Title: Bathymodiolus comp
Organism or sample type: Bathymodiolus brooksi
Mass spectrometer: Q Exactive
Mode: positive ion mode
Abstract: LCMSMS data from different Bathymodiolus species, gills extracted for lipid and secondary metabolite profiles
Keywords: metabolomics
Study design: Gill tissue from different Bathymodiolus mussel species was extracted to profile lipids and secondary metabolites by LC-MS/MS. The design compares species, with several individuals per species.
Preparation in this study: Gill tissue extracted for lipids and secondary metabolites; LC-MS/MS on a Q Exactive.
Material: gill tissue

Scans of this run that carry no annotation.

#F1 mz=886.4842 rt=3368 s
MZ = [86.0970, 146.9818, 184.0735, 290.2452, 351.2981, 476.3129, 547.4717, 558.4857, 559.4887, 560.4948, 569.4536];
i = [10, 8, 3, 12, 6, 12, 3, 100, 33, 6, 3];

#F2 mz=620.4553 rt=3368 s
MZ = [59.0499, 86.0970, 184.0733, 320.2242, 338.2362, 339.2411, 356.2470, 357.2501, 476.3141, 526.4303];
i = [3, 3, 30, 11, 100, 7, 60, 5, 4, 6];

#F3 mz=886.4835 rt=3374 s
MZ = [86.0969, 104.1072, 146.9818, 184.0738, 290.2455, 351.2982, 476.3128, 500.3108, 547.4696, 558.4857, 559.4883, 560.4911, 569.4533];
i = [10, 3, 13, 4, 9, 5, 10, 3, 3, 100, 35, 7, 5];

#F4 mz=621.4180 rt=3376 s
MZ = [59.0499, 81.0704, 86.0971, 95.0860, 184.0733, 320.2267, 338.2366, 339.2403, 356.2469, 357.2498, 476.3154, 526.4318, 541.3067, 621.4188];
i = [1, 1, 2, 1, 11, 2, 24, 7, 17, 5, 2, 2, 1, 100];

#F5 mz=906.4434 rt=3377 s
MZ = [81.0704, 86.0970, 146.9817, 237.2210, 439.2215, 476.3141, 547.4722, 548.4728, 569.4535, 570.4558, 648.7249, 649.2239, 693.4453, 752.5200];
i = [5, 34, 100, 5, 6, 9, 29, 7, 61, 12, 7, 5, 10, 3];

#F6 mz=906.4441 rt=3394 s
MZ = [83.0862, 86.0969, 104.1075, 146.9817, 237.2220, 439.2230, 476.3163, 546.7663, 547.4718, 548.4744, 569.4535, 570.4572, 648.7264, 693.4476];
i = [4, 32, 5, 100, 4, 7, 12, 5, 30, 5, 69, 10, 5, 11];

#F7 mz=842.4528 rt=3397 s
MZ = [86.0970, 125.0002, 146.9818, 163.0155, 181.0262, 251.9979, 293.9894, 295.9880, 417.2403, 418.2426, 476.3136, 477.3173, 478.3189, 483.1494];
i = [59, 6, 7, 7, 6, 10, 7, 16, 20, 6, 100, 33, 8, 7];

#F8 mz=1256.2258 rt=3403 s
MZ = [146.9818, 517.8541, 519.8520, 521.8495, 572.6740, 611.7756, 612.7767, 613.7733, 637.7532, 638.7566, 639.7528, 640.7485, 655.7651, 657.7637];
i = [10, 19, 36, 30, 15, 25, 21, 91, 23, 19, 100, 11, 12, 43];

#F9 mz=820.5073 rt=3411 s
MZ = [81.0705, 86.0969, 90.9771, 95.0863, 146.9818, 439.2211, 476.3138, 477.3177, 547.4721, 569.4540, 570.4533, 693.4481, 752.5211];
i = [4, 43, 4, 3, 100, 7, 23, 7, 28, 75, 14, 13, 4];

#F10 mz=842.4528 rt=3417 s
MZ = [86.0970, 104.1074, 163.0155, 181.0259, 251.9984, 293.9890, 295.9879, 313.9980, 417.2400, 476.3137, 477.3168, 478.3196, 483.1506, 542.2242];
i = [53, 5, 8, 6, 10, 6, 16, 5, 16, 100, 33, 6, 8, 5];

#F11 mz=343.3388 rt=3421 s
MZ = [73.0475, 75.0267, 77.0423, 91.0579, 93.0372, 105.0736, 119.0890, 208.8769, 243.0844, 270.8762, 274.8720, 282.2430, 282.2785, 283.2464];
i = [10, 15, 16, 29, 41, 14, 6, 6, 7, 6, 7, 100, 9, 9];

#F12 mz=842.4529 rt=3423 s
MZ = [66.9094, 86.0969, 163.0150, 181.0264, 251.9984, 293.9891, 295.9879, 313.9980, 417.2400, 418.2433, 476.3134, 477.3167, 478.3214, 483.1493];
i = [6, 55, 7, 6, 13, 7, 18, 6, 20, 6, 100, 34, 7, 8];

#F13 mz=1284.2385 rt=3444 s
MZ = [519.8511, 521.8494, 523.8483, 574.6719, 613.7710, 614.7738, 615.7708, 639.7524, 640.7533, 641.7493, 642.7511, 657.7648, 658.7629, 659.7610];
i = [36, 44, 25, 16, 36, 31, 98, 36, 31, 100, 15, 16, 15, 46];

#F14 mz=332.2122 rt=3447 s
MZ = [98.9846, 242.8638, 258.8771, 259.8777, 260.8748, 268.2638, 269.2668, 270.2698, 271.2726, 285.8570, 286.8540, 303.8675, 304.8648, 332.2125];
i = [15, 6, 4, 13, 35, 6, 14, 50, 5, 4, 12, 14, 39, 100];

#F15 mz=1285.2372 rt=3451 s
MZ = [146.9817, 519.8490, 521.8497, 522.8526, 523.8473, 615.7703, 616.7719, 617.7689, 641.7493, 642.7521, 643.7479, 659.7645, 660.7639, 661.7596];
i = [17, 15, 49, 13, 36, 56, 48, 94, 54, 47, 100, 20, 18, 42];

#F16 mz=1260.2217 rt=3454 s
MZ = [146.9817, 519.8530, 521.8498, 523.8481, 525.8436, 615.7693, 616.7732, 617.7683, 641.7502, 642.7511, 643.7481, 659.7610, 660.7598, 661.7589];
i = [13, 17, 49, 39, 15, 57, 38, 100, 48, 41, 93, 24, 16, 46];

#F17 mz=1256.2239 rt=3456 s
MZ = [517.8538, 519.8514, 521.8489, 572.6733, 611.7747, 612.7756, 613.7731, 637.7542, 638.7559, 639.7520, 640.7532, 655.7654, 656.7667, 657.7627];
i = [21, 39, 30, 14, 27, 22, 97, 26, 24, 100, 12, 12, 10, 47];

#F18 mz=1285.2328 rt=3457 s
MZ = [519.8510, 521.8487, 523.8472, 525.8456, 576.6683, 615.7697, 616.7726, 617.7685, 641.7502, 642.7513, 643.7480, 659.7621, 660.7615, 661.7590];
i = [19, 50, 37, 14, 14, 56, 40, 89, 55, 44, 100, 23, 23, 46];

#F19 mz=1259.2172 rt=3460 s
MZ = [519.8508, 521.8496, 523.8480, 525.8474, 576.6689, 615.7708, 616.7739, 617.7694, 641.7501, 642.7502, 643.7488, 659.7629, 660.7623, 661.7577];
i = [20, 50, 38, 16, 16, 52, 42, 100, 47, 45, 91, 21, 18, 44];

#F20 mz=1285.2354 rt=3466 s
MZ = [519.8539, 521.8488, 522.8524, 523.8464, 525.8450, 615.7699, 616.7725, 617.7692, 641.7494, 642.7505, 643.7476, 659.7607, 660.7656, 661.7584];
i = [17, 47, 15, 37, 16, 53, 39, 86, 51, 40, 100, 22, 18, 39];

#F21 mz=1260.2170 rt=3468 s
MZ = [521.8495, 522.8526, 523.8480, 525.8443, 576.6696, 615.7704, 616.7733, 617.7691, 641.7498, 642.7506, 643.7476, 659.7597, 660.7611, 661.7590];
i = [43, 16, 39, 15, 14, 42, 36, 100, 49, 40, 94, 21, 20, 47];

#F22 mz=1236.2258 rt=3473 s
MZ = [521.8516, 522.8528, 523.8494, 525.8476, 576.6726, 615.7727, 616.7750, 617.7722, 641.7536, 642.7548, 643.7509, 659.7633, 660.7656, 661.7615];
i = [47, 15, 37, 18, 14, 51, 36, 96, 43, 40, 100, 21, 18, 49];

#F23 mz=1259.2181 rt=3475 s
MZ = [519.8535, 521.8508, 522.8522, 523.8492, 525.8452, 615.7705, 616.7722, 617.7687, 641.7516, 642.7505, 643.7488, 659.7597, 660.7654, 661.7590];
i = [23, 45, 21, 39, 17, 51, 43, 100, 52, 48, 99, 24, 18, 48];

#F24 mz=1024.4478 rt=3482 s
MZ = [86.0970, 90.9772, 146.9817, 439.2237, 476.3134, 489.2348, 547.4745, 569.4582, 597.4869, 598.4885, 619.4689, 620.4680, 693.4457, 743.4545];
i = [43, 6, 100, 3, 5, 3, 4, 18, 18, 4, 82, 17, 3, 5];

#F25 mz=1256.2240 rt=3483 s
MZ = [517.8538, 519.8521, 521.8500, 572.6717, 611.7740, 612.7758, 613.7733, 614.7793, 637.7528, 638.7567, 639.7520, 655.7660, 656.7689, 657.7621];
i = [22, 42, 32, 14, 29, 18, 90, 11, 25, 21, 100, 11, 12, 45];

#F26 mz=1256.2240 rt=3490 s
MZ = [517.8548, 519.8514, 520.8540, 521.8490, 572.6719, 611.7754, 612.7770, 613.7735, 637.7537, 638.7570, 639.7516, 640.7504, 655.7682, 657.7632];
i = [21, 41, 13, 39, 15, 26, 22, 100, 30, 23, 98, 14, 15, 47];

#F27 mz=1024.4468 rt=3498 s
MZ = [71.0736, 86.0969, 90.9772, 146.9817, 184.0741, 526.3285, 547.4734, 569.4541, 570.4564, 597.4899, 619.4688, 620.4705, 732.4545, 743.4610];
i = [3, 30, 7, 100, 4, 4, 4, 11, 4, 20, 80, 19, 9, 4];

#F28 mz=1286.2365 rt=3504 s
MZ = [519.8530, 521.8498, 523.8477, 525.8467, 576.6702, 615.7707, 616.7729, 617.7703, 641.7507, 642.7513, 643.7482, 659.7620, 660.7639, 661.7591];
i = [15, 49, 42, 14, 14, 60, 40, 91, 57, 46, 100, 27, 20, 47];

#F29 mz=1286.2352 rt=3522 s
MZ = [519.8512, 521.8500, 522.8504, 523.8477, 576.6700, 615.7701, 616.7712, 617.7692, 641.7514, 642.7510, 643.7485, 659.7606, 660.7620, 661.7601];
i = [18, 55, 15, 42, 16, 62, 45, 96, 58, 46, 100, 26, 22, 49];

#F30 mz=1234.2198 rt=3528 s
MZ = [519.8514, 521.8503, 522.8529, 523.8465, 574.6713, 613.7717, 614.7747, 615.7713, 639.7523, 640.7537, 641.7499, 657.7625, 658.7636, 659.7607];
i = [37, 37, 12, 23, 14, 40, 33, 95, 32, 31, 100, 15, 16, 47];

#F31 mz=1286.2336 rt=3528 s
MZ = [519.8517, 521.8495, 523.8481, 525.8454, 576.6712, 615.7702, 616.7723, 617.7690, 641.7503, 642.7500, 643.7480, 659.7595, 660.7608, 661.7591];
i = [18, 50, 41, 16, 17, 59, 49, 95, 53, 46, 100, 28, 21, 49];

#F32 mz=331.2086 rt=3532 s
MZ = [98.9845, 240.8661, 258.8769, 268.2632, 269.2666, 270.2697, 284.8563, 302.8668, 331.2086];
i = [16, 3, 18, 12, 85, 11, 6, 21, 100];

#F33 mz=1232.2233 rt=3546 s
MZ = [517.8542, 519.8508, 520.8540, 521.8488, 572.6724, 611.7740, 612.7753, 613.7728, 637.7533, 638.7559, 639.7515, 655.7636, 656.7689, 657.7620];
i = [24, 41, 10, 30, 15, 31, 18, 98, 24, 21, 100, 12, 11, 47];

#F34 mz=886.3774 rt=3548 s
MZ = [146.9819, 167.9799, 185.9911, 271.9272, 299.1971, 413.2061, 435.1880, 456.2485, 462.1353, 471.1476, 478.2314, 689.4093, 732.4547, 733.4616];
i = [7, 14, 6, 10, 6, 31, 8, 5, 14, 5, 14, 6, 100, 18];

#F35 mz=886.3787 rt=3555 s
MZ = [86.0969, 146.9818, 167.9795, 185.9904, 271.9267, 299.1945, 413.2057, 435.1867, 462.1368, 471.1471, 478.2300, 689.4114, 732.4545, 733.4559];
i = [5, 5, 14, 8, 12, 8, 34, 10, 17, 4, 18, 6, 100, 19];

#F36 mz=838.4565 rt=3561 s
MZ = [86.0969, 146.9815, 163.0150, 184.0732, 248.0029, 291.9922, 310.0034, 417.2401, 474.2961, 476.3126, 477.3181, 478.3272, 479.1534, 547.4714];
i = [55, 12, 5, 9, 14, 25, 5, 14, 18, 100, 10, 5, 10, 11];

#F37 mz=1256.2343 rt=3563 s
MZ = [517.8531, 519.8514, 521.8492, 570.6760, 609.7741, 611.7753, 612.7775, 613.7744, 635.7592, 637.7548, 638.7574, 639.7520, 655.7658, 657.7629];
i = [43, 57, 20, 17, 19, 97, 18, 47, 18, 100, 20, 48, 48, 24];

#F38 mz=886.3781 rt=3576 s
MZ = [86.0970, 146.9819, 167.9796, 185.9903, 271.9271, 293.9095, 299.1945, 413.2065, 435.1884, 462.1347, 478.2313, 689.4073, 732.4545, 733.4578];
i = [9, 5, 12, 5, 12, 5, 8, 32, 12, 13, 20, 6, 100, 20];

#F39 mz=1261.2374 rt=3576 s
MZ = [521.8493, 522.8510, 523.8479, 525.8445, 576.6689, 615.7701, 616.7715, 617.7689, 641.7490, 642.7523, 643.7479, 659.7595, 660.7631, 661.7590];
i = [50, 15, 37, 15, 13, 41, 43, 95, 48, 42, 100, 19, 20, 45];

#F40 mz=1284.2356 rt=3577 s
MZ = [519.8510, 520.8517, 521.8491, 523.8467, 574.6707, 613.7715, 614.7737, 615.7706, 639.7523, 640.7541, 641.7493, 657.7628, 658.7652, 659.7597];
i = [37, 13, 39, 23, 17, 40, 34, 94, 31, 35, 100, 16, 13, 42];

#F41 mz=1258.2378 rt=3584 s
MZ = [517.8527, 519.8514, 521.8491, 572.6732, 611.7726, 612.7761, 613.7729, 614.7759, 637.7535, 638.7557, 639.7521, 640.7538, 655.7651, 657.7618];
i = [20, 38, 33, 13, 28, 20, 95, 14, 24, 22, 100, 14, 12, 48];

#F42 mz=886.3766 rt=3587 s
MZ = [86.0969, 146.9816, 167.9799, 185.9906, 271.9273, 299.1963, 413.2065, 435.1868, 456.2487, 462.1360, 478.2292, 689.4124, 732.4542, 733.4589];
i = [7, 4, 14, 7, 12, 6, 30, 12, 4, 13, 18, 5, 100, 18];

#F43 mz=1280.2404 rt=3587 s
MZ = [515.8571, 517.8534, 519.8513, 570.6758, 596.6945, 609.7757, 610.7790, 611.7751, 635.7565, 636.7570, 637.7540, 638.7542, 653.7672, 655.7650];
i = [13, 34, 43, 15, 7, 21, 14, 100, 22, 13, 99, 8, 10, 45];

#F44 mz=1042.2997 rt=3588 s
MZ = [86.0971, 146.9811, 167.9799, 271.9275, 273.9249, 413.2058, 435.1888, 462.1386, 464.1317, 478.2290, 547.4731, 732.4543, 733.4577, 734.4623];
i = [7, 11, 8, 10, 6, 23, 9, 11, 6, 10, 6, 100, 31, 8];

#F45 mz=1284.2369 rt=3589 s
MZ = [519.8514, 521.8487, 523.8478, 574.6715, 613.7731, 614.7734, 615.7711, 639.7513, 640.7529, 641.7499, 642.7549, 657.7617, 658.7645, 659.7604];
i = [39, 42, 26, 18, 41, 31, 96, 40, 35, 100, 15, 17, 14, 48];

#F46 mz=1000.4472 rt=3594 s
MZ = [81.0702, 86.0970, 146.9817, 184.0733, 547.4714, 573.4902, 578.2952, 578.7922, 579.2905, 579.7895, 595.4693, 596.4744, 719.4561, 732.4531];
i = [5, 33, 100, 6, 6, 24, 12, 6, 15, 6, 73, 9, 10, 9];

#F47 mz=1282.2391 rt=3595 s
MZ = [517.8538, 519.8519, 521.8491, 572.6727, 611.7738, 612.7764, 613.7728, 614.7772, 637.7552, 638.7557, 639.7515, 655.7658, 656.7686, 657.7629];
i = [24, 41, 29, 15, 33, 20, 98, 11, 32, 24, 100, 14, 11, 43];

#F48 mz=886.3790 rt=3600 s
MZ = [86.0970, 146.9819, 167.9793, 185.9904, 253.9170, 271.9277, 299.1948, 413.2057, 435.1870, 462.1349, 478.2301, 689.4058, 732.4547, 733.4547];
i = [5, 4, 15, 7, 4, 10, 8, 29, 9, 15, 14, 5, 100, 16];

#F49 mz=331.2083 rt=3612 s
MZ = [98.9845, 240.8661, 258.8770, 268.2633, 269.2666, 270.2695, 284.8557, 302.8668, 331.2087];
i = [15, 3, 17, 12, 84, 13, 5, 19, 100];

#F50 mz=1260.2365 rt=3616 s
MZ = [519.8517, 521.8493, 522.8515, 523.8485, 574.6711, 613.7719, 614.7734, 615.7709, 639.7529, 640.7535, 641.7496, 657.7629, 658.7655, 659.7606];
i = [39, 38, 12, 24, 15, 40, 33, 95, 36, 30, 100, 17, 14, 49];

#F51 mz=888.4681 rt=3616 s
MZ = [86.0968, 167.9795, 248.0022, 291.9918, 413.2050, 435.1859, 464.1299, 478.2302, 498.2984, 500.3152, 526.3302, 732.4541, 733.4586, 734.4599];
i = [41, 21, 14, 18, 42, 15, 15, 27, 28, 14, 16, 100, 51, 18];

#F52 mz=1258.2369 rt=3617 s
MZ = [517.8529, 519.8514, 521.8491, 572.6741, 611.7743, 612.7770, 613.7728, 614.7742, 637.7547, 638.7551, 639.7517, 640.7538, 655.7636, 657.7628];
i = [21, 38, 33, 14, 26, 20, 95, 13, 26, 18, 100, 13, 12, 48];

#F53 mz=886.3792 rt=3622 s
MZ = [167.9794, 185.9902, 271.9268, 299.1951, 413.2065, 435.1889, 462.1338, 471.1431, 478.2303, 560.4995, 587.4631, 689.4028, 732.4540, 733.4572];
i = [17, 5, 8, 9, 32, 10, 14, 4, 19, 6, 4, 5, 100, 18];

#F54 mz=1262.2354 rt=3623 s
MZ = [521.8485, 522.8492, 523.8475, 525.8441, 576.6699, 615.7696, 616.7720, 617.7679, 641.7495, 642.7505, 643.7473, 659.7603, 660.7616, 661.7584];
i = [49, 16, 39, 17, 16, 51, 43, 100, 46, 41, 96, 21, 18, 46];

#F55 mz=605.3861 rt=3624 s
MZ = [69.0702, 81.0703, 83.0299, 90.9769, 135.1637, 169.0860, 184.0741, 318.1769, 365.1405, 605.3874];
i = [1, 1, 1, 2, 1, 1, 1, 1, 1, 100];

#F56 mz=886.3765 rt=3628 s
MZ = [167.9793, 185.9903, 271.9273, 299.1956, 413.2057, 435.1891, 462.1340, 478.2294, 560.5010, 689.4103, 732.4546, 733.4579];
i = [13, 5, 11, 10, 28, 11, 16, 15, 6, 5, 100, 17];

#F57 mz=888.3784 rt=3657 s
MZ = [86.0970, 167.9799, 185.9906, 299.1963, 413.2066, 414.2101, 435.1894, 464.1324, 478.2306, 498.2967, 526.3314, 732.4536, 733.4622, 734.4631];
i = [21, 18, 9, 10, 41, 10, 17, 11, 25, 11, 11, 100, 50, 16];

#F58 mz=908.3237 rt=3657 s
MZ = [453.1358, 455.1328, 456.1364, 457.1353, 471.1486, 473.1446, 474.1480, 475.1448, 570.0789, 607.0986, 608.0952, 649.7244, 650.7212, 816.3140];
i = [75, 60, 37, 54, 100, 89, 35, 84, 38, 28, 86, 31, 39, 45];

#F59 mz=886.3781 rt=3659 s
MZ = [167.9794, 185.9905, 271.9272, 299.1958, 413.2055, 435.1878, 456.2484, 462.1370, 471.1490, 478.2311, 689.4136, 732.4539, 733.4609];
i = [16, 7, 10, 8, 32, 13, 5, 14, 5, 15, 5, 100, 18];

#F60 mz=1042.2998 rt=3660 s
MZ = [146.9816, 167.9798, 271.9273, 273.9234, 413.2062, 414.2087, 435.1909, 462.1373, 464.1331, 478.2284, 547.4695, 732.4536, 733.4583, 734.4632];
i = [10, 13, 14, 4, 25, 5, 14, 12, 11, 10, 10, 100, 41, 10];

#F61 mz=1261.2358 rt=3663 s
MZ = [521.8486, 522.8488, 523.8472, 525.8488, 576.6706, 615.7701, 616.7714, 617.7687, 641.7500, 642.7518, 643.7473, 659.7590, 660.7609, 661.7576];
i = [45, 16, 41, 15, 15, 55, 32, 82, 45, 38, 100, 18, 20, 48];

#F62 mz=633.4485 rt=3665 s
MZ = [57.0706, 59.0499, 67.0549, 73.0660, 81.0705, 86.0967, 89.0600, 90.9769, 121.1012, 184.0733, 200.9008, 492.4386];
i = [73, 96, 41, 35, 58, 62, 59, 100, 49, 82, 49, 60];

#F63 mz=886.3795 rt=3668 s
MZ = [167.9794, 185.9897, 253.9171, 271.9268, 293.9099, 299.1945, 413.2066, 435.1872, 462.1355, 478.2309, 732.4543, 733.4557];
i = [14, 9, 4, 13, 5, 10, 34, 11, 17, 20, 100, 18];

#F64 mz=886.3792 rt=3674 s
MZ = [167.9795, 185.9904, 253.9175, 271.9269, 299.1972, 413.2063, 435.1878, 462.1365, 478.2297, 689.4124, 732.4541, 733.4618];
i = [15, 5, 5, 11, 9, 36, 12, 12, 16, 5, 100, 17];

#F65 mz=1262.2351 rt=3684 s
MZ = [521.8480, 522.8489, 523.8470, 525.8445, 576.6705, 615.7706, 616.7722, 617.7690, 641.7494, 642.7491, 643.7477, 659.7614, 660.7609, 661.7589];
i = [44, 16, 41, 19, 15, 50, 45, 95, 48, 36, 100, 20, 19, 45];

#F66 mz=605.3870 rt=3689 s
MZ = [63.8874, 81.0704, 90.9769, 111.1173, 125.1480, 149.1328, 150.1911, 270.3330, 605.3877];
i = [1, 1, 2, 1, 1, 1, 1, 1, 100];

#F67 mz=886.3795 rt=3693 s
MZ = [167.9795, 185.9907, 271.9276, 299.1958, 413.2061, 435.1887, 462.1352, 478.2293, 689.4056, 732.4539, 733.4572];
i = [15, 8, 9, 8, 27, 9, 13, 19, 5, 100, 15];

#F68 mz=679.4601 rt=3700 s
MZ = [59.0498, 81.0704, 86.0969, 89.0602, 90.9773, 135.8699, 201.1711, 221.8177, 244.9683, 679.4604];
i = [1, 1, 1, 2, 2, 1, 1, 1, 1, 100];

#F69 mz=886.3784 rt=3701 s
MZ = [167.9794, 271.9278, 293.9097, 299.1957, 413.2061, 435.1880, 462.1356, 478.2289, 689.4135, 732.4547, 733.4619];
i = [14, 9, 6, 8, 30, 10, 18, 16, 6, 100, 20];

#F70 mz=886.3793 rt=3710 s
MZ = [90.9771, 167.9794, 185.9906, 271.9266, 299.1956, 413.2057, 435.1847, 462.1375, 478.2303, 732.4542, 733.4598];
i = [5, 14, 6, 11, 8, 27, 10, 15, 16, 100, 17];

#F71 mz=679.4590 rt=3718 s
MZ = [59.0498, 81.0705, 89.0603, 90.9775, 97.1014, 98.9147, 109.1300, 122.1333, 225.0782, 679.4601];
i = [2, 1, 1, 2, 1, 1, 1, 1, 1, 100];

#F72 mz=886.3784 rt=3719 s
MZ = [86.0970, 167.9796, 185.9904, 271.9260, 299.1960, 413.2072, 435.1880, 462.1355, 478.2304, 689.4117, 732.4546, 733.4604];
i = [5, 11, 6, 8, 8, 28, 12, 15, 14, 5, 100, 15];

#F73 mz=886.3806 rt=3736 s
MZ = [86.0968, 167.9792, 185.9903, 253.9176, 271.9278, 299.1960, 413.2059, 435.1885, 462.1349, 478.2321, 587.4640, 689.4108, 732.4549, 733.4580];
i = [6, 14, 6, 3, 9, 10, 29, 8, 15, 16, 3, 7, 100, 18];

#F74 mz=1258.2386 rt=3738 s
MZ = [517.8530, 519.8514, 520.8527, 521.8497, 572.6743, 611.7743, 612.7753, 613.7729, 637.7547, 638.7560, 639.7517, 640.7516, 655.7624, 657.7629];
i = [23, 41, 12, 30, 15, 26, 20, 96, 26, 20, 100, 12, 13, 51];

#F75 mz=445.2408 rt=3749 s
MZ = [59.0501, 69.0707, 73.0477, 90.9775, 91.0582, 167.0562, 225.0434, 342.9973, 345.1896, 359.0297, 360.0302, 365.2055, 383.2149, 445.2351];
i = [10, 9, 14, 17, 55, 33, 12, 10, 100, 70, 12, 8, 8, 35];

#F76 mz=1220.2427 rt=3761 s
MZ = [519.8516, 521.8495, 522.8521, 523.8470, 574.6730, 613.7721, 614.7746, 615.7709, 639.7518, 640.7535, 641.7495, 657.7614, 658.7635, 659.7606];
i = [37, 42, 13, 23, 15, 38, 34, 96, 33, 30, 100, 16, 16, 46];

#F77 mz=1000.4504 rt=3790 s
MZ = [86.0973, 146.9822, 184.0740, 313.2738, 463.2248, 500.3179, 573.4904, 578.2914, 578.7966, 579.2918, 579.7907, 595.4717, 596.4761, 719.4617];
i = [34, 78, 8, 9, 4, 8, 17, 4, 9, 6, 4, 100, 17, 10];

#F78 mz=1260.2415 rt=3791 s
MZ = [519.8537, 521.8515, 522.8532, 523.8499, 574.6737, 613.7749, 614.7768, 615.7733, 639.7546, 640.7555, 641.7526, 657.7648, 658.7671, 659.7631];
i = [36, 38, 11, 24, 15, 41, 32, 91, 39, 34, 100, 17, 15, 46];

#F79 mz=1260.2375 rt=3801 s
MZ = [519.8518, 521.8498, 522.8509, 523.8489, 574.6728, 613.7722, 614.7741, 615.7711, 639.7523, 640.7535, 641.7499, 657.7645, 658.7641, 659.7604];
i = [35, 37, 11, 21, 14, 37, 33, 86, 37, 31, 100, 16, 16, 51];

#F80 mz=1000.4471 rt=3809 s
MZ = [86.0969, 146.9817, 184.0732, 313.2742, 569.2847, 573.4869, 578.2902, 578.7935, 579.2913, 579.7884, 595.4692, 596.4745, 719.4645, 732.4520];
i = [39, 79, 12, 10, 6, 21, 12, 7, 14, 4, 100, 14, 11, 6];

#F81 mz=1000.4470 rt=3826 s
MZ = [86.0969, 95.0861, 146.9817, 184.0729, 313.2735, 463.2231, 500.3139, 573.4880, 578.7911, 595.4695, 596.4725, 719.4615];
i = [29, 3, 61, 5, 13, 3, 4, 13, 3, 100, 15, 8];

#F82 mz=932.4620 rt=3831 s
MZ = [86.0970, 104.1072, 146.9818, 313.2736, 463.2220, 500.3135, 573.4877, 574.4902, 595.4697, 596.4727, 719.4618, 720.4638];
i = [37, 4, 72, 14, 5, 5, 12, 3, 100, 21, 10, 3];

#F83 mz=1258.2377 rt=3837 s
MZ = [500.3137, 517.8533, 519.8519, 521.8492, 572.6733, 611.7742, 612.7764, 613.7729, 637.7540, 638.7548, 639.7518, 655.7640, 656.7660, 657.7624];
i = [18, 20, 37, 31, 14, 29, 18, 92, 29, 23, 100, 11, 11, 43];

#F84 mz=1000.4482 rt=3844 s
MZ = [86.0969, 146.9817, 184.0732, 313.2732, 463.2208, 476.3154, 478.3283, 500.3129, 573.4873, 578.7911, 579.2939, 595.4695, 596.4740, 719.4606];
i = [35, 63, 4, 10, 5, 4, 4, 4, 12, 4, 3, 100, 18, 9];

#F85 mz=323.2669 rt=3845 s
MZ = [59.0499, 232.8347, 250.8460, 262.2142, 263.2175, 264.2308, 276.8251, 294.8357, 295.8370, 308.2416, 323.2654];
i = [7, 6, 5, 100, 8, 4, 3, 43, 6, 5, 14];

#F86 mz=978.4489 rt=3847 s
MZ = [86.0970, 146.9818, 546.7675, 547.2670, 547.7645, 548.2645, 549.4881, 550.4912, 571.4695, 572.4742, 632.7781, 633.2764, 633.7772, 634.2769];
i = [32, 100, 9, 13, 14, 10, 23, 11, 41, 18, 10, 13, 19, 14];

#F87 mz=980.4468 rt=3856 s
MZ = [71.0736, 86.0969, 95.0860, 104.1075, 146.9817, 476.3151, 478.3293, 549.4881, 550.4893, 571.4694, 572.4724, 573.4776, 695.4622, 696.4691];
i = [5, 35, 4, 4, 100, 7, 5, 25, 12, 44, 20, 5, 8, 5];

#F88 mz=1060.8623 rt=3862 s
MZ = [86.0970, 104.1073, 146.9818, 184.0733, 595.4699];
i = [13, 4, 12, 100, 7];

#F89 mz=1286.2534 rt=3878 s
MZ = [146.9819, 519.8515, 521.8493, 523.8478, 574.6718, 613.7709, 614.7744, 615.7708, 639.7526, 640.7527, 641.7499, 657.7617, 658.7637, 659.7602];
i = [18, 37, 37, 21, 14, 43, 30, 91, 38, 36, 100, 17, 16, 46];

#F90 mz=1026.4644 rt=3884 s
MZ = [86.0970, 104.1075, 146.9818, 184.0735, 476.3151, 549.4889, 571.4698, 599.5029, 600.5059, 621.4846, 622.4874, 695.4605, 745.4785, 754.5368];
i = [37, 5, 100, 5, 6, 9, 17, 20, 5, 81, 13, 6, 10, 5];

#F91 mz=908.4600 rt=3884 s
MZ = [81.0705, 86.0970, 95.0860, 104.1075, 146.9819, 471.1470, 476.3131, 549.4878, 550.4916, 571.4701, 572.4748, 649.7299, 650.2252, 695.4636];
i = [5, 41, 5, 5, 100, 4, 5, 31, 5, 57, 8, 6, 6, 11];
